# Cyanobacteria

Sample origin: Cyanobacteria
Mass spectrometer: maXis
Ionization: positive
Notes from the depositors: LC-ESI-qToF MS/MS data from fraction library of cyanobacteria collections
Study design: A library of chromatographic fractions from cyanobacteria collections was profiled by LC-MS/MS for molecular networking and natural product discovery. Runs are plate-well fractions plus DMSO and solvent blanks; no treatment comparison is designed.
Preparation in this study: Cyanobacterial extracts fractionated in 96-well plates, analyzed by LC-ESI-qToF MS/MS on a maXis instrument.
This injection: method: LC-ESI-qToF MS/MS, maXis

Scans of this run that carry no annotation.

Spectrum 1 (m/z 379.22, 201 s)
| m/e | I(rel) |
| --- | --- |
| 116.97 | 8 |
| 235.58 | 9 |
| 253.12 | 8 |
| 284.56 | 8 |
| 296.95 | 7 |
| 307.65 | 8 |
| 317.88 | 8 |
| 331.01 | 7 |
| 342.07 | 7 |
| 376.90 | 10 |
| 377.14 | 7 |
| 377.23 | 34 |
| 379.19 | 10 |
| 379.24 | 100 |

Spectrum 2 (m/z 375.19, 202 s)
| m/e | I(rel) |
| --- | --- |
| 117.08 | 10 |
| 154.40 | 9 |
| 223.17 | 9 |
| 243.09 | 9 |
| 256.19 | 10 |
| 263.13 | 12 |
| 268.96 | 11 |
| 280.91 | 13 |
| 297.05 | 10 |
| 352.87 | 11 |
| 355.10 | 10 |
| 356.22 | 9 |
| 373.20 | 43 |
| 375.22 | 100 |

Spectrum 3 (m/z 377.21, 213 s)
| m/e | I(rel) |
| --- | --- |
| 126.04 | 5 |
| 174.85 | 6 |
| 177.12 | 5 |
| 213.61 | 6 |
| 234.89 | 6 |
| 237.93 | 5 |
| 272.93 | 5 |
| 286.95 | 5 |
| 319.19 | 5 |
| 335.84 | 6 |
| 359.22 | 10 |
| 375.21 | 46 |
| 375.30 | 5 |
| 377.23 | 100 |

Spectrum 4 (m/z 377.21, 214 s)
| m/e | I(rel) |
| --- | --- |
| 214.25 | 4 |
| 272.89 | 3 |
| 273.43 | 3 |
| 290.03 | 3 |
| 291.43 | 3 |
| 295.06 | 3 |
| 335.90 | 3 |
| 359.22 | 6 |
| 360.23 | 4 |
| 361.28 | 3 |
| 365.18 | 4 |
| 371.33 | 3 |
| 375.21 | 60 |
| 377.23 | 100 |

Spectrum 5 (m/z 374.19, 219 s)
| m/e | I(rel) |
| --- | --- |
| 219.92 | 65 |
| 231.89 | 59 |
| 258.93 | 71 |
| 269.12 | 59 |
| 286.19 | 72 |
| 291.91 | 92 |
| 296.16 | 80 |
| 297.92 | 66 |
| 303.94 | 58 |
| 303.97 | 63 |
| 331.17 | 62 |
| 342.20 | 89 |
| 372.02 | 64 |
| 374.22 | 100 |

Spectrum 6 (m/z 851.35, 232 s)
| m/e | I(rel) |
| --- | --- |
| 160.18 | 8 |
| 269.94 | 7 |
| 325.10 | 7 |
| 329.14 | 8 |
| 348.11 | 7 |
| 437.19 | 100 |
| 438.20 | 35 |
| 439.21 | 11 |
| 676.09 | 7 |
| 726.29 | 8 |
| 741.71 | 9 |
| 761.18 | 8 |
| 785.65 | 7 |
| 851.38 | 7 |

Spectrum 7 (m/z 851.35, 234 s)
| m/e | I(rel) |
| --- | --- |
| 92.03 | 9 |
| 351.14 | 7 |
| 434.22 | 8 |
| 437.20 | 100 |
| 438.20 | 37 |
| 439.20 | 11 |
| 498.81 | 9 |
| 538.76 | 8 |
| 578.72 | 7 |
| 597.39 | 8 |
| 629.03 | 7 |
| 671.81 | 9 |
| 785.68 | 8 |
| 807.31 | 8 |

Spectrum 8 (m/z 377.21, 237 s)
| m/e | I(rel) |
| --- | --- |
| 119.08 | 9 |
| 220.14 | 8 |
| 220.93 | 9 |
| 236.87 | 8 |
| 280.91 | 12 |
| 293.21 | 10 |
| 302.05 | 8 |
| 302.87 | 8 |
| 306.44 | 8 |
| 338.19 | 8 |
| 340.16 | 10 |
| 357.33 | 11 |
| 375.22 | 29 |
| 377.23 | 100 |

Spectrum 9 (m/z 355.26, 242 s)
| m/e | I(rel) |
| --- | --- |
| 103.08 | 47 |
| 140.11 | 45 |
| 156.85 | 40 |
| 175.13 | 100 |
| 221.11 | 43 |
| 228.03 | 46 |
| 271.16 | 45 |
| 275.16 | 66 |
| 289.13 | 40 |
| 335.21 | 40 |
| 343.84 | 50 |
| 353.25 | 40 |
| 355.22 | 56 |
| 355.28 | 46 |

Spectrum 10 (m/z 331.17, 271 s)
| m/e | I(rel) |
| --- | --- |
| 163.08 | 6 |
| 165.11 | 8 |
| 171.90 | 6 |
| 204.14 | 6 |
| 205.14 | 17 |
| 206.11 | 15 |
| 206.14 | 6 |
| 220.13 | 7 |
| 246.15 | 42 |
| 288.20 | 6 |
| 316.22 | 8 |
| 329.17 | 7 |
| 331.19 | 100 |
| 331.26 | 7 |

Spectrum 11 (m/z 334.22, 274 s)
| m/e | I(rel) |
| --- | --- |
| 165.11 | 17 |
| 180.10 | 11 |
| 194.12 | 23 |
| 205.14 | 25 |
| 206.11 | 100 |
| 207.12 | 30 |
| 218.15 | 13 |
| 246.15 | 36 |
| 258.29 | 12 |
| 288.19 | 19 |
| 316.23 | 24 |
| 331.19 | 64 |
| 332.19 | 71 |
| 334.24 | 69 |

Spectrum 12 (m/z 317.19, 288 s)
| m/e | I(rel) |
| --- | --- |
| 162.97 | 13 |
| 182.15 | 11 |
| 212.48 | 10 |
| 212.98 | 10 |
| 228.93 | 10 |
| 254.66 | 12 |
| 271.93 | 11 |
| 276.66 | 14 |
| 299.20 | 25 |
| 313.97 | 13 |
| 315.17 | 12 |
| 315.22 | 21 |
| 316.82 | 10 |
| 317.21 | 100 |

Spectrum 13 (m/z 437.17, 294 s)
| m/e | I(rel) |
| --- | --- |
| 91.01 | 11 |
| 115.05 | 11 |
| 198.97 | 11 |
| 300.87 | 12 |
| 312.91 | 11 |
| 358.18 | 20 |
| 390.21 | 15 |
| 390.41 | 14 |
| 392.87 | 11 |
| 393.84 | 11 |
| 396.05 | 11 |
| 434.89 | 14 |
| 435.21 | 17 |
| 437.20 | 100 |

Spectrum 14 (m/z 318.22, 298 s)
| m/e | I(rel) |
| --- | --- |
| 126.09 | 8 |
| 207.90 | 10 |
| 220.92 | 7 |
| 226.91 | 7 |
| 260.45 | 7 |
| 260.48 | 8 |
| 260.92 | 8 |
| 261.93 | 8 |
| 275.93 | 8 |
| 277.25 | 8 |
| 277.43 | 8 |
| 316.02 | 9 |
| 316.23 | 12 |
| 318.24 | 100 |

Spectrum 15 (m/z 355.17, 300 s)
| m/e | I(rel) |
| --- | --- |
| 179.07 | 4 |
| 197.03 | 4 |
| 220.93 | 5 |
| 232.92 | 3 |
| 253.14 | 4 |
| 274.18 | 3 |
| 288.92 | 5 |
| 307.91 | 5 |
| 312.15 | 3 |
| 325.18 | 25 |
| 353.24 | 6 |
| 354.97 | 3 |
| 355.19 | 100 |
| 355.28 | 9 |

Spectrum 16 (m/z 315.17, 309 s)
| m/e | I(rel) |
| --- | --- |
| 221.99 | 1 |
| 238.81 | 1 |
| 242.80 | 1 |
| 254.29 | 1 |
| 271.92 | 1 |
| 273.87 | 1 |
| 277.09 | 1 |
| 294.96 | 1 |
| 297.37 | 1 |
| 313.20 | 1 |
| 315.12 | 1 |
| 315.15 | 1 |
| 315.19 | 100 |
| 315.29 | 1 |

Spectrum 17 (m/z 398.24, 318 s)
| m/e | I(rel) |
| --- | --- |
| 97.21 | 8 |
| 238.08 | 8 |
| 259.18 | 8 |
| 269.94 | 9 |
| 278.90 | 8 |
| 289.18 | 8 |
| 330.89 | 8 |
| 352.23 | 8 |
| 359.85 | 8 |
| 366.04 | 8 |
| 368.89 | 10 |
| 382.04 | 8 |
| 398.27 | 100 |
| 398.34 | 10 |

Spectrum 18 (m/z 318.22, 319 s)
| m/e | I(rel) |
| --- | --- |
| 77.06 | 4 |
| 175.37 | 4 |
| 227.80 | 4 |
| 243.17 | 4 |
| 245.91 | 4 |
| 249.91 | 4 |
| 257.07 | 4 |
| 261.93 | 3 |
| 290.90 | 4 |
| 295.47 | 4 |
| 299.94 | 4 |
| 308.01 | 3 |
| 316.19 | 20 |
| 318.24 | 100 |

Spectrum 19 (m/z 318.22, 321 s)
| m/e | I(rel) |
| --- | --- |
| 144.64 | 3 |
| 165.43 | 3 |
| 174.02 | 3 |
| 182.95 | 4 |
| 207.57 | 3 |
| 219.11 | 3 |
| 226.47 | 3 |
| 242.12 | 3 |
| 288.98 | 3 |
| 306.91 | 3 |
| 316.20 | 12 |
| 316.29 | 5 |
| 316.32 | 3 |
| 318.24 | 100 |

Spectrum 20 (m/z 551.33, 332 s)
| m/e | I(rel) |
| --- | --- |
| 263.13 | 32 |
| 264.13 | 12 |
| 279.19 | 6 |
| 281.15 | 20 |
| 284.55 | 6 |
| 295.16 | 57 |
| 296.16 | 16 |
| 297.16 | 6 |
| 299.15 | 7 |
| 313.17 | 55 |
| 314.17 | 6 |
| 331.18 | 17 |
| 519.34 | 7 |
| 551.36 | 100 |

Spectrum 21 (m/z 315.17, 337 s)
| m/e | I(rel) |
| --- | --- |
| 54.75 | 6 |
| 107.09 | 5 |
| 129.07 | 5 |
| 141.13 | 6 |
| 205.12 | 5 |
| 209.20 | 5 |
| 260.95 | 6 |
| 265.30 | 5 |
| 265.43 | 5 |
| 295.16 | 9 |
| 297.92 | 5 |
| 313.17 | 8 |
| 313.21 | 11 |
| 315.19 | 100 |

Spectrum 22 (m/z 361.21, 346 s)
| m/e | I(rel) |
| --- | --- |
| 91.06 | 9 |
| 123.83 | 9 |
| 172.85 | 8 |
| 183.33 | 8 |
| 226.95 | 14 |
| 233.18 | 14 |
| 262.18 | 8 |
| 285.11 | 8 |
| 303.20 | 11 |
| 314.17 | 12 |
| 330.17 | 10 |
| 359.22 | 43 |
| 361.14 | 9 |
| 361.24 | 100 |

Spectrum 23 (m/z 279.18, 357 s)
| m/e | I(rel) |
| --- | --- |
| 81.51 | 5 |
| 154.28 | 4 |
| 158.02 | 4 |
| 170.16 | 4 |
| 180.94 | 6 |
| 209.95 | 5 |
| 219.10 | 4 |
| 259.17 | 4 |
| 263.20 | 4 |
| 277.15 | 9 |
| 277.18 | 13 |
| 277.22 | 19 |
| 279.16 | 5 |
| 279.19 | 100 |

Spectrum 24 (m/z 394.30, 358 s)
| m/e | I(rel) |
| --- | --- |
| 140.57 | 5 |
| 161.14 | 5 |
| 195.02 | 5 |
| 281.52 | 5 |
| 283.10 | 5 |
| 283.41 | 5 |
| 317.21 | 30 |
| 329.91 | 5 |
| 333.17 | 7 |
| 350.88 | 6 |
| 358.03 | 5 |
| 383.03 | 5 |
| 392.31 | 16 |
| 394.33 | 100 |

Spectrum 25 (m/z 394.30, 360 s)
| m/e | I(rel) |
| --- | --- |
| 238.60 | 2 |
| 243.15 | 2 |
| 247.48 | 2 |
| 256.17 | 2 |
| 261.02 | 3 |
| 280.19 | 3 |
| 288.67 | 2 |
| 317.21 | 25 |
| 318.21 | 6 |
| 337.88 | 3 |
| 357.16 | 4 |
| 363.03 | 2 |
| 392.31 | 8 |
| 394.33 | 100 |

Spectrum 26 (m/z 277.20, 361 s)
| m/e | I(rel) |
| --- | --- |
| 119.09 | 28 |
| 133.10 | 18 |
| 151.11 | 19 |
| 171.66 | 18 |
| 184.97 | 19 |
| 193.62 | 22 |
| 203.12 | 19 |
| 234.95 | 26 |
| 270.16 | 19 |
| 272.54 | 22 |
| 275.16 | 19 |
| 277.15 | 23 |
| 277.17 | 59 |
| 277.22 | 100 |

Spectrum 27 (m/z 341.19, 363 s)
| m/e | I(rel) |
| --- | --- |
| 109.10 | 8 |
| 163.08 | 9 |
| 224.91 | 8 |
| 226.09 | 8 |
| 257.19 | 12 |
| 260.45 | 8 |
| 306.00 | 8 |
| 315.16 | 8 |
| 321.25 | 9 |
| 331.18 | 10 |
| 339.19 | 26 |
| 339.26 | 11 |
| 341.21 | 100 |
| 341.26 | 70 |

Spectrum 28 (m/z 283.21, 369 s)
| m/e | I(rel) |
| --- | --- |
| 95.91 | 10 |
| 161.57 | 10 |
| 164.11 | 9 |
| 176.41 | 9 |
| 180.49 | 10 |
| 184.09 | 9 |
| 229.97 | 10 |
| 233.50 | 10 |
| 233.89 | 10 |
| 244.94 | 9 |
| 277.22 | 10 |
| 279.20 | 10 |
| 281.18 | 16 |
| 283.23 | 100 |

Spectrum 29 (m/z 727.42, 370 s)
| m/e | I(rel) |
| --- | --- |
| 179.07 | 4 |
| 226.95 | 7 |
| 392.87 | 5 |
| 424.21 | 4 |
| 500.21 | 4 |
| 594.56 | 4 |
| 606.76 | 6 |
| 632.24 | 4 |
| 647.82 | 4 |
| 662.66 | 5 |
| 666.70 | 4 |
| 696.42 | 4 |
| 727.31 | 5 |
| 727.46 | 100 |

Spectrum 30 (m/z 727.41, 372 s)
| m/e | I(rel) |
| --- | --- |
| 107.97 | 4 |
| 268.95 | 4 |
| 406.31 | 4 |
| 459.33 | 4 |
| 529.27 | 4 |
| 557.79 | 4 |
| 623.76 | 4 |
| 624.80 | 4 |
| 626.82 | 4 |
| 632.27 | 4 |
| 635.77 | 4 |
| 651.25 | 4 |
| 652.43 | 4 |
| 727.46 | 100 |

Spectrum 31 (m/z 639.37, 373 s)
| m/e | I(rel) |
| --- | --- |
| 200.11 | 5 |
| 374.82 | 5 |
| 405.39 | 5 |
| 427.24 | 5 |
| 428.21 | 6 |
| 495.82 | 6 |
| 505.14 | 5 |
| 541.35 | 7 |
| 548.78 | 6 |
| 558.95 | 6 |
| 561.79 | 5 |
| 597.70 | 5 |
| 607.78 | 7 |
| 639.41 | 100 |

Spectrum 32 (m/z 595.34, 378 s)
| m/e | I(rel) |
| --- | --- |
| 133.00 | 4 |
| 155.07 | 5 |
| 184.11 | 3 |
| 230.11 | 3 |
| 243.12 | 3 |
| 271.16 | 4 |
| 439.32 | 3 |
| 474.81 | 4 |
| 495.88 | 4 |
| 496.33 | 4 |
| 532.79 | 3 |
| 592.09 | 3 |
| 593.29 | 3 |
| 595.38 | 100 |

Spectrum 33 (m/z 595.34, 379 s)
| m/e | I(rel) |
| --- | --- |
| 170.10 | 2 |
| 293.13 | 2 |
| 301.14 | 4 |
| 382.40 | 2 |
| 399.70 | 3 |
| 434.31 | 2 |
| 443.83 | 3 |
| 445.70 | 3 |
| 477.82 | 3 |
| 489.80 | 3 |
| 502.83 | 3 |
| 509.27 | 2 |
| 595.20 | 3 |
| 595.38 | 100 |

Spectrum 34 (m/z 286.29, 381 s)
| m/e | I(rel) |
| --- | --- |
| 84.81 | 6 |
| 155.16 | 8 |
| 174.03 | 6 |
| 220.93 | 13 |
| 242.63 | 7 |
| 243.93 | 7 |
| 251.47 | 7 |
| 258.44 | 6 |
| 274.15 | 7 |
| 281.91 | 8 |
| 284.30 | 14 |
| 284.66 | 6 |
| 284.72 | 7 |
| 286.31 | 100 |

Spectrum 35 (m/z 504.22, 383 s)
| m/e | I(rel) |
| --- | --- |
| 94.07 | 7 |
| 132.06 | 6 |
| 140.07 | 7 |
| 210.62 | 6 |
| 313.16 | 6 |
| 325.84 | 5 |
| 402.99 | 8 |
| 411.47 | 6 |
| 422.14 | 6 |
| 429.94 | 6 |
| 461.55 | 6 |
| 502.30 | 6 |
| 504.25 | 100 |
| 504.33 | 6 |

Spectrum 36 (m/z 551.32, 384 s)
| m/e | I(rel) |
| --- | --- |
| 158.97 | 2 |
| 186.08 | 2 |
| 186.96 | 2 |
| 220.93 | 2 |
| 254.16 | 2 |
| 288.93 | 4 |
| 409.55 | 2 |
| 418.88 | 2 |
| 439.16 | 2 |
| 480.87 | 2 |
| 486.97 | 2 |
| 503.28 | 2 |
| 526.96 | 2 |
| 551.36 | 100 |

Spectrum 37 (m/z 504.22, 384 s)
| m/e | I(rel) |
| --- | --- |
| 157.32 | 3 |
| 167.96 | 3 |
| 199.10 | 3 |
| 273.35 | 4 |
| 290.20 | 5 |
| 306.87 | 4 |
| 373.54 | 4 |
| 408.25 | 5 |
| 444.22 | 5 |
| 445.22 | 5 |
| 456.33 | 4 |
| 464.09 | 3 |
| 504.25 | 100 |
| 504.33 | 4 |

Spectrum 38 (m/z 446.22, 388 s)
| m/e | I(rel) |
| --- | --- |
| 446.24 | 100 |

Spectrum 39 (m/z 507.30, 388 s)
| m/e | I(rel) |
| --- | --- |
| 156.07 | 6 |
| 207.20 | 8 |
| 232.09 | 7 |
| 249.16 | 6 |
| 250.02 | 6 |
| 250.18 | 6 |
| 287.15 | 7 |
| 364.29 | 6 |
| 444.24 | 6 |
| 446.24 | 6 |
| 475.29 | 6 |
| 504.25 | 16 |
| 505.25 | 23 |
| 507.33 | 100 |

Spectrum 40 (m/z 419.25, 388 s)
| m/e | I(rel) |
| --- | --- |
| 112.05 | 5 |
| 127.03 | 4 |
| 127.15 | 4 |
| 197.32 | 5 |
| 224.33 | 4 |
| 250.09 | 4 |
| 295.10 | 5 |
| 302.90 | 4 |
| 333.18 | 6 |
| 369.63 | 4 |
| 385.22 | 6 |
| 392.25 | 4 |
| 419.19 | 11 |
| 419.28 | 100 |

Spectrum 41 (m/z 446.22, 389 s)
| m/e | I(rel) |
| --- | --- |
| 446.25 | 100 |

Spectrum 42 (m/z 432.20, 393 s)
| m/e | I(rel) |
| --- | --- |
| 48.58 | 17 |
| 199.07 | 10 |
| 315.27 | 10 |
| 320.90 | 9 |
| 337.81 | 10 |
| 348.86 | 10 |
| 350.89 | 10 |
| 351.13 | 10 |
| 359.13 | 11 |
| 365.28 | 29 |
| 385.18 | 10 |
| 387.86 | 11 |
| 430.33 | 12 |
| 432.23 | 100 |

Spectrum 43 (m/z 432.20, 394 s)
| m/e | I(rel) |
| --- | --- |
| 77.96 | 5 |
| 81.55 | 5 |
| 147.12 | 6 |
| 235.15 | 6 |
| 297.05 | 5 |
| 318.86 | 6 |
| 331.22 | 5 |
| 348.97 | 6 |
| 364.28 | 28 |
| 365.29 | 13 |
| 380.55 | 7 |
| 382.93 | 5 |
| 430.31 | 7 |
| 432.23 | 100 |

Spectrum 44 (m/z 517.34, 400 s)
| m/e | I(rel) |
| --- | --- |
| 159.23 | 7 |
| 226.95 | 6 |
| 328.54 | 7 |
| 360.89 | 7 |
| 366.31 | 7 |
| 386.61 | 7 |
| 394.84 | 7 |
| 398.62 | 7 |
| 435.89 | 7 |
| 491.62 | 8 |
| 493.16 | 7 |
| 493.77 | 6 |
| 514.26 | 6 |
| 517.37 | 100 |

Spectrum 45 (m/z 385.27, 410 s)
| m/e | I(rel) |
| --- | --- |
| 180.01 | 6 |
| 201.32 | 6 |
| 275.17 | 7 |
| 282.68 | 7 |
| 286.32 | 10 |
| 297.38 | 7 |
| 321.95 | 7 |
| 340.55 | 7 |
| 356.91 | 7 |
| 362.68 | 8 |
| 383.26 | 7 |
| 385.17 | 6 |
| 385.23 | 10 |
| 385.29 | 100 |

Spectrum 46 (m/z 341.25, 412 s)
| m/e | I(rel) |
| --- | --- |
| 135.06 | 5 |
| 227.09 | 5 |
| 232.48 | 5 |
| 249.11 | 7 |
| 250.92 | 5 |
| 258.92 | 5 |
| 271.46 | 5 |
| 271.84 | 6 |
| 299.99 | 6 |
| 306.07 | 6 |
| 322.31 | 5 |
| 331.22 | 5 |
| 341.22 | 11 |
| 341.27 | 100 |

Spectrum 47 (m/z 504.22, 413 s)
| m/e | I(rel) |
| --- | --- |
| 131.05 | 13 |
| 337.39 | 7 |
| 346.24 | 9 |
| 364.73 | 10 |
| 369.88 | 8 |
| 371.16 | 8 |
| 397.18 | 7 |
| 412.30 | 8 |
| 416.18 | 7 |
| 425.83 | 9 |
| 439.14 | 9 |
| 478.97 | 9 |
| 486.87 | 7 |
| 504.25 | 100 |

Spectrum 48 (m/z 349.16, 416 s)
| m/e | I(rel) |
| --- | --- |
| 139.11 | 5 |
| 226.18 | 7 |
| 235.51 | 5 |
| 254.57 | 5 |
| 270.32 | 9 |
| 282.91 | 6 |
| 283.88 | 6 |
| 286.12 | 5 |
| 302.90 | 8 |
| 332.29 | 5 |
| 333.28 | 18 |
| 347.18 | 7 |
| 347.28 | 5 |
| 349.18 | 100 |

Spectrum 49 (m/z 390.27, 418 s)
| m/e | I(rel) |
| --- | --- |
| 221.18 | 14 |
| 250.18 | 36 |
| 260.20 | 14 |
| 261.21 | 88 |
| 262.18 | 100 |
| 263.18 | 14 |
| 290.21 | 14 |
| 293.20 | 11 |
| 302.21 | 50 |
| 303.21 | 14 |
| 372.29 | 44 |
| 373.30 | 14 |
| 388.28 | 14 |
| 390.30 | 67 |

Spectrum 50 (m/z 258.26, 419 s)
| m/e | I(rel) |
| --- | --- |
| 89.30 | 7 |
| 105.07 | 6 |
| 125.14 | 8 |
| 147.12 | 7 |
| 152.41 | 6 |
| 196.09 | 6 |
| 199.63 | 7 |
| 227.09 | 7 |
| 233.15 | 8 |
| 248.60 | 7 |
| 248.67 | 9 |
| 256.26 | 22 |
| 256.30 | 9 |
| 258.28 | 100 |

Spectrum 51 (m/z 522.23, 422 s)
| m/e | I(rel) |
| --- | --- |
| 158.96 | 4 |
| 226.95 | 6 |
| 360.32 | 4 |
| 395.23 | 3 |
| 401.27 | 3 |
| 431.25 | 3 |
| 453.14 | 3 |
| 480.97 | 3 |
| 505.20 | 4 |
| 519.33 | 6 |
| 519.98 | 3 |
| 520.25 | 5 |
| 522.26 | 100 |
| 522.59 | 7 |

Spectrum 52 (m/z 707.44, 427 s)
| m/e | I(rel) |
| --- | --- |
| 220.94 | 12 |
| 324.21 | 11 |
| 348.28 | 10 |
| 532.34 | 14 |
| 582.76 | 11 |
| 592.24 | 11 |
| 612.76 | 11 |
| 616.83 | 12 |
| 637.74 | 11 |
| 674.29 | 12 |
| 705.30 | 11 |
| 705.45 | 20 |
| 707.49 | 100 |
| 707.59 | 11 |

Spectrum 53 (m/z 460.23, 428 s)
| m/e | I(rel) |
| --- | --- |
| 81.97 | 6 |
| 177.11 | 7 |
| 200.15 | 6 |
| 219.10 | 5 |
| 254.14 | 5 |
| 349.18 | 21 |
| 350.19 | 6 |
| 358.46 | 6 |
| 366.51 | 6 |
| 401.04 | 7 |
| 441.34 | 6 |
| 460.26 | 100 |
| 460.33 | 14 |
| 460.41 | 5 |

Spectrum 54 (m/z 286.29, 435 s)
| m/e | I(rel) |
| --- | --- |
| 114.66 | 7 |
| 185.00 | 6 |
| 195.08 | 10 |
| 203.92 | 6 |
| 209.20 | 6 |
| 220.18 | 6 |
| 240.91 | 9 |
| 245.12 | 7 |
| 247.64 | 7 |
| 269.30 | 6 |
| 279.00 | 8 |
| 284.30 | 9 |
| 284.33 | 10 |
| 286.31 | 100 |

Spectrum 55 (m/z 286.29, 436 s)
| m/e | I(rel) |
| --- | --- |
| 83.52 | 5 |
| 135.05 | 6 |
| 149.10 | 5 |
| 177.16 | 7 |
| 220.93 | 5 |
| 238.15 | 5 |
| 246.06 | 5 |
| 284.30 | 10 |
| 284.33 | 10 |
| 286.31 | 100 |

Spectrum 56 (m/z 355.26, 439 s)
| m/e | I(rel) |
| --- | --- |
| 164.83 | 6 |
| 175.11 | 5 |
| 190.88 | 6 |
| 211.19 | 5 |
| 288.92 | 16 |
| 295.90 | 5 |
| 311.18 | 6 |
| 312.87 | 5 |
| 315.29 | 5 |
| 318.61 | 5 |
| 331.30 | 10 |
| 332.32 | 10 |
| 353.26 | 7 |
| 355.28 | 100 |

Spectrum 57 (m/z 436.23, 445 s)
| m/e | I(rel) |
| --- | --- |
| 217.16 | 8 |
| 225.16 | 10 |
| 275.83 | 12 |
| 276.19 | 7 |
| 299.89 | 8 |
| 313.26 | 13 |
| 322.91 | 7 |
| 338.33 | 8 |
| 349.20 | 8 |
| 359.84 | 8 |
| 371.16 | 9 |
| 417.30 | 8 |
| 421.35 | 8 |
| 436.26 | 100 |

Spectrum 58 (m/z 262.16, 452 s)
| m/e | I(rel) |
| --- | --- |
| 48.76 | 6 |
| 63.00 | 7 |
| 83.88 | 6 |
| 123.12 | 7 |
| 124.95 | 6 |
| 135.05 | 6 |
| 144.48 | 6 |
| 186.44 | 6 |
| 190.99 | 6 |
| 208.70 | 6 |
| 217.91 | 7 |
| 260.29 | 9 |
| 262.13 | 9 |
| 262.18 | 100 |

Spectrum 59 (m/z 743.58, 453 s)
| m/e | I(rel) |
| --- | --- |
| 101.42 | 4 |
| 107.09 | 4 |
| 262.18 | 14 |
| 280.52 | 4 |
| 288.14 | 4 |
| 298.32 | 4 |
| 336.33 | 7 |
| 371.30 | 5 |
| 374.30 | 100 |
| 375.24 | 4 |
| 375.30 | 26 |
| 376.32 | 14 |
| 377.31 | 7 |
| 392.32 | 18 |

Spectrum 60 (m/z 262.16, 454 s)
| m/e | I(rel) |
| --- | --- |
| 97.11 | 4 |
| 114.61 | 4 |
| 123.12 | 9 |
| 151.58 | 3 |
| 160.59 | 4 |
| 191.31 | 4 |
| 192.74 | 3 |
| 198.62 | 4 |
| 198.69 | 4 |
| 207.14 | 3 |
| 229.20 | 3 |
| 252.13 | 3 |
| 262.14 | 3 |
| 262.18 | 100 |

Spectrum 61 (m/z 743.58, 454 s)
| m/e | I(rel) |
| --- | --- |
| 75.44 | 3 |
| 101.07 | 3 |
| 107.45 | 3 |
| 212.21 | 4 |
| 262.18 | 11 |
| 262.20 | 7 |
| 336.32 | 7 |
| 371.17 | 4 |
| 374.17 | 3 |
| 374.30 | 100 |
| 375.30 | 29 |
| 376.31 | 16 |
| 377.32 | 4 |
| 392.31 | 9 |

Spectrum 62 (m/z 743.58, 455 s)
| m/e | I(rel) |
| --- | --- |
| 127.73 | 6 |
| 200.66 | 5 |
| 262.18 | 12 |
| 348.19 | 7 |
| 374.30 | 100 |
| 375.31 | 49 |
| 376.33 | 12 |
| 377.33 | 6 |
| 392.31 | 25 |
| 393.37 | 7 |
| 607.13 | 5 |
| 664.24 | 5 |
| 690.59 | 6 |
| 734.70 | 6 |

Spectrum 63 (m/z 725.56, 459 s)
| m/e | I(rel) |
| --- | --- |
| 65.03 | 8 |
| 136.27 | 7 |
| 235.14 | 9 |
| 293.22 | 8 |
| 374.30 | 100 |
| 375.31 | 25 |
| 376.31 | 10 |
| 399.01 | 8 |
| 405.45 | 8 |
| 579.73 | 11 |
| 592.78 | 8 |
| 657.79 | 8 |
| 661.35 | 7 |
| 721.47 | 10 |

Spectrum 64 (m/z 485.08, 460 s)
| m/e | I(rel) |
| --- | --- |
| 200.11 | 6 |
| 206.20 | 6 |
| 278.89 | 6 |
| 300.92 | 6 |
| 374.83 | 6 |
| 378.02 | 7 |
| 418.88 | 6 |
| 420.41 | 6 |
| 423.25 | 6 |
| 442.33 | 6 |
| 453.77 | 6 |
| 460.22 | 6 |
| 483.27 | 7 |
| 485.11 | 100 |

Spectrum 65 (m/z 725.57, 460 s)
| m/e | I(rel) |
| --- | --- |
| 158.97 | 7 |
| 273.15 | 7 |
| 283.22 | 7 |
| 356.30 | 6 |
| 374.26 | 6 |
| 374.30 | 100 |
| 375.30 | 52 |
| 376.32 | 10 |
| 438.38 | 7 |
| 474.81 | 6 |
| 524.95 | 7 |
| 685.43 | 9 |
| 687.43 | 6 |
| 721.48 | 7 |

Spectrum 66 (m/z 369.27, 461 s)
| m/e | I(rel) |
| --- | --- |
| 155.42 | 9 |
| 171.99 | 9 |
| 213.17 | 9 |
| 279.96 | 8 |
| 305.70 | 8 |
| 308.11 | 8 |
| 314.44 | 9 |
| 331.37 | 11 |
| 341.68 | 10 |
| 347.76 | 8 |
| 367.23 | 8 |
| 369.21 | 8 |
| 369.23 | 8 |
| 369.30 | 100 |

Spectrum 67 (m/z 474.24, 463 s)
| m/e | I(rel) |
| --- | --- |
| 72.96 | 6 |
| 146.84 | 6 |
| 242.34 | 5 |
| 298.41 | 6 |
| 306.85 | 6 |
| 373.17 | 5 |
| 374.00 | 5 |
| 376.32 | 5 |
| 392.34 | 5 |
| 395.32 | 5 |
| 426.87 | 7 |
| 457.79 | 6 |
| 471.39 | 6 |
| 474.27 | 100 |

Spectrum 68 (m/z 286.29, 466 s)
| m/e | I(rel) |
| --- | --- |
| 55.27 | 3 |
| 89.11 | 3 |
| 111.12 | 3 |
| 168.20 | 3 |
| 197.01 | 3 |
| 220.94 | 11 |
| 239.14 | 3 |
| 259.17 | 3 |
| 266.14 | 3 |
| 268.30 | 3 |
| 284.29 | 6 |
| 284.33 | 5 |
| 286.26 | 3 |
| 286.31 | 100 |

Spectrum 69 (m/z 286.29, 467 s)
| m/e | I(rel) |
| --- | --- |
| 57.15 | 8 |
| 106.43 | 5 |
| 185.86 | 6 |
| 220.94 | 10 |
| 268.30 | 6 |
| 284.30 | 5 |
| 284.33 | 5 |
| 286.26 | 8 |
| 286.31 | 100 |

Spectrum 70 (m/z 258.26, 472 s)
| m/e | I(rel) |
| --- | --- |
| 105.07 | 7 |
| 135.06 | 5 |
| 145.10 | 6 |
| 152.98 | 5 |
| 171.86 | 6 |
| 187.15 | 6 |
| 207.18 | 5 |
| 216.17 | 6 |
| 223.93 | 6 |
| 232.92 | 5 |
| 234.95 | 5 |
| 256.12 | 5 |
| 256.26 | 70 |
| 258.28 | 100 |

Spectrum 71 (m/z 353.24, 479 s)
| m/e | I(rel) |
| --- | --- |
| 69.91 | 6 |
| 118.07 | 6 |
| 119.67 | 6 |
| 123.12 | 8 |
| 137.13 | 6 |
| 142.16 | 11 |
| 156.18 | 6 |
| 195.18 | 8 |
| 210.19 | 10 |
| 241.88 | 6 |
| 288.92 | 8 |
| 333.31 | 6 |
| 335.29 | 12 |
| 353.27 | 100 |

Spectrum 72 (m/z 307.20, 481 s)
| m/e | I(rel) |
| --- | --- |
| 76.20 | 7 |
| 119.08 | 6 |
| 134.03 | 6 |
| 149.06 | 7 |
| 212.07 | 6 |
| 227.64 | 8 |
| 243.05 | 8 |
| 263.91 | 7 |
| 267.18 | 6 |
| 305.16 | 18 |
| 305.25 | 7 |
| 306.83 | 7 |
| 307.14 | 10 |
| 307.22 | 100 |

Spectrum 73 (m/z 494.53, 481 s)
| m/e | I(rel) |
| --- | --- |
| 195.87 | 8 |
| 215.71 | 8 |
| 221.14 | 8 |
| 226.95 | 13 |
| 288.92 | 8 |
| 325.26 | 10 |
| 369.61 | 8 |
| 395.17 | 9 |
| 423.17 | 8 |
| 431.38 | 11 |
| 492.26 | 8 |
| 492.35 | 7 |
| 492.39 | 10 |
| 494.56 | 100 |

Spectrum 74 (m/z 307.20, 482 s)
| m/e | I(rel) |
| --- | --- |
| 97.22 | 8 |
| 151.03 | 7 |
| 156.60 | 7 |
| 179.10 | 9 |
| 219.02 | 7 |
| 220.93 | 9 |
| 237.17 | 9 |
| 242.01 | 8 |
| 263.20 | 8 |
| 279.41 | 7 |
| 305.16 | 12 |
| 305.26 | 12 |
| 307.15 | 11 |
| 307.22 | 100 |

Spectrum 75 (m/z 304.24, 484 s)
| m/e | I(rel) |
| --- | --- |
| 106.53 | 5 |
| 141.82 | 5 |
| 175.61 | 4 |
| 221.10 | 5 |
| 222.55 | 4 |
| 228.06 | 5 |
| 236.35 | 4 |
| 239.03 | 4 |
| 245.59 | 5 |
| 251.36 | 5 |
| 286.92 | 4 |
| 295.42 | 5 |
| 302.18 | 7 |
| 304.26 | 100 |

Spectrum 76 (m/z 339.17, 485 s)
| m/e | I(rel) |
| --- | --- |
| 121.07 | 8 |
| 125.13 | 7 |
| 163.71 | 7 |
| 169.03 | 7 |
| 187.88 | 7 |
| 215.71 | 7 |
| 251.12 | 7 |
| 279.19 | 13 |
| 298.02 | 8 |
| 300.67 | 7 |
| 300.92 | 7 |
| 308.66 | 10 |
| 339.11 | 7 |
| 339.20 | 100 |

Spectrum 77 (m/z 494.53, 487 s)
| m/e | I(rel) |
| --- | --- |
| 84.32 | 7 |
| 111.08 | 9 |
| 130.09 | 6 |
| 175.13 | 6 |
| 213.06 | 7 |
| 220.93 | 7 |
| 243.28 | 6 |
| 288.92 | 9 |
| 294.16 | 7 |
| 361.69 | 7 |
| 384.70 | 8 |
| 456.79 | 7 |
| 494.41 | 6 |
| 494.56 | 100 |

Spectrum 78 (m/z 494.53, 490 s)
| m/e | I(rel) |
| --- | --- |
| 167.07 | 8 |
| 224.91 | 8 |
| 226.95 | 8 |
| 256.12 | 8 |
| 288.92 | 15 |
| 374.71 | 7 |
| 384.77 | 8 |
| 392.85 | 7 |
| 424.90 | 8 |
| 449.82 | 8 |
| 464.94 | 7 |
| 470.21 | 7 |
| 494.43 | 7 |
| 494.56 | 100 |

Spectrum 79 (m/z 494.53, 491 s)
| m/e | I(rel) |
| --- | --- |
| 150.90 | 6 |
| 158.96 | 7 |
| 177.11 | 8 |
| 202.60 | 6 |
| 226.95 | 10 |
| 271.16 | 5 |
| 288.92 | 24 |
| 356.91 | 7 |
| 433.28 | 5 |
| 464.47 | 6 |
| 471.63 | 5 |
| 494.25 | 5 |
| 494.50 | 6 |
| 494.56 | 100 |

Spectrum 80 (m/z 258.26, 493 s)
| m/e | I(rel) |
| --- | --- |
| 102.09 | 7 |
| 104.28 | 8 |
| 115.11 | 8 |
| 118.86 | 7 |
| 123.99 | 7 |
| 155.78 | 7 |
| 170.93 | 7 |
| 180.81 | 7 |
| 194.13 | 7 |
| 211.29 | 8 |
| 214.66 | 8 |
| 256.26 | 41 |
| 256.30 | 12 |
| 258.28 | 100 |

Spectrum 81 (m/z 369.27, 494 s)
| m/e | I(rel) |
| --- | --- |
| 89.87 | 4 |
| 97.14 | 3 |
| 134.10 | 4 |
| 175.75 | 4 |
| 217.12 | 3 |
| 221.16 | 4 |
| 258.13 | 4 |
| 292.38 | 4 |
| 304.26 | 4 |
| 336.24 | 4 |
| 351.27 | 5 |
| 369.12 | 5 |
| 369.26 | 12 |
| 369.30 | 100 |

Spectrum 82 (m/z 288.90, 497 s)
| m/e | I(rel) |
| --- | --- |
| 201.41 | 3 |
| 204.92 | 3 |
| 206.39 | 4 |
| 208.01 | 4 |
| 218.90 | 5 |
| 218.93 | 4 |
| 220.93 | 16 |
| 240.89 | 4 |
| 244.23 | 4 |
| 245.40 | 4 |
| 283.29 | 4 |
| 286.31 | 100 |
| 287.31 | 39 |
| 289.13 | 12 |

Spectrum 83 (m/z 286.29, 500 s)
| m/e | I(rel) |
| --- | --- |
| 46.39 | 7 |
| 162.35 | 6 |
| 218.33 | 6 |
| 220.93 | 16 |
| 222.91 | 6 |
| 224.95 | 6 |
| 231.43 | 6 |
| 236.23 | 5 |
| 238.05 | 6 |
| 253.38 | 8 |
| 284.29 | 5 |
| 284.33 | 5 |
| 286.31 | 100 |

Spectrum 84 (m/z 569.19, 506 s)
| m/e | I(rel) |
| --- | --- |
| 115.12 | 3 |
| 158.97 | 4 |
| 225.15 | 3 |
| 226.95 | 6 |
| 243.68 | 3 |
| 362.92 | 5 |
| 403.81 | 3 |
| 430.91 | 5 |
| 433.90 | 3 |
| 439.26 | 4 |
| 503.88 | 3 |
| 547.06 | 3 |
| 569.23 | 100 |
| 569.38 | 5 |

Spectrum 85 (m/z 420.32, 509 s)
| m/e | I(rel) |
| --- | --- |
| 136.07 | 13 |
| 150.09 | 15 |
| 166.09 | 11 |
| 249.21 | 28 |
| 264.19 | 13 |
| 278.21 | 21 |
| 279.22 | 13 |
| 281.21 | 16 |
| 290.21 | 16 |
| 304.22 | 13 |
| 350.90 | 11 |
| 402.33 | 24 |
| 420.22 | 11 |
| 420.35 | 100 |

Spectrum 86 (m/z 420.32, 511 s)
| m/e | I(rel) |
| --- | --- |
| 206.15 | 11 |
| 249.20 | 30 |
| 260.20 | 8 |
| 261.20 | 13 |
| 264.19 | 9 |
| 278.21 | 28 |
| 279.22 | 8 |
| 290.21 | 98 |
| 291.22 | 10 |
| 307.22 | 8 |
| 350.89 | 8 |
| 402.33 | 28 |
| 403.34 | 15 |
| 420.35 | 100 |

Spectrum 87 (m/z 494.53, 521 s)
| m/e | I(rel) |
| --- | --- |
| 45.47 | 2 |
| 158.96 | 3 |
| 210.62 | 2 |
| 212.06 | 2 |
| 226.96 | 8 |
| 246.12 | 2 |
| 270.31 | 2 |
| 288.92 | 6 |
| 289.24 | 2 |
| 356.91 | 2 |
| 378.81 | 2 |
| 453.81 | 2 |
| 492.40 | 2 |
| 494.57 | 100 |

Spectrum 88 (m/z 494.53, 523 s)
| m/e | I(rel) |
| --- | --- |
| 46.49 | 2 |
| 100.48 | 2 |
| 133.10 | 2 |
| 155.06 | 2 |
| 226.95 | 8 |
| 288.92 | 11 |
| 292.92 | 2 |
| 294.94 | 3 |
| 344.75 | 2 |
| 410.33 | 2 |
| 424.88 | 2 |
| 425.27 | 2 |
| 491.41 | 2 |
| 494.57 | 100 |

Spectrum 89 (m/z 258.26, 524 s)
| m/e | I(rel) |
| --- | --- |
| 123.12 | 7 |
| 125.88 | 7 |
| 144.19 | 8 |
| 165.17 | 7 |
| 174.57 | 7 |
| 203.12 | 6 |
| 207.18 | 12 |
| 208.14 | 8 |
| 209.14 | 7 |
| 225.64 | 7 |
| 241.14 | 7 |
| 256.26 | 18 |
| 256.30 | 12 |
| 258.28 | 100 |

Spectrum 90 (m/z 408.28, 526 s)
| m/e | I(rel) |
| --- | --- |
| 136.08 | 13 |
| 178.12 | 16 |
| 179.13 | 15 |
| 206.15 | 21 |
| 221.18 | 84 |
| 222.18 | 34 |
| 236.16 | 51 |
| 248.16 | 23 |
| 250.18 | 100 |
| 251.18 | 20 |
| 266.17 | 24 |
| 267.17 | 16 |
| 362.30 | 20 |
| 406.29 | 17 |

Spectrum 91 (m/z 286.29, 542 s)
| m/e | I(rel) |
| --- | --- |
| 73.74 | 3 |
| 169.20 | 3 |
| 199.82 | 3 |
| 220.93 | 7 |
| 223.59 | 3 |
| 228.11 | 3 |
| 252.80 | 3 |
| 258.86 | 3 |
| 265.25 | 3 |
| 268.30 | 8 |
| 277.54 | 3 |
| 284.24 | 3 |
| 284.29 | 97 |
| 286.31 | 100 |
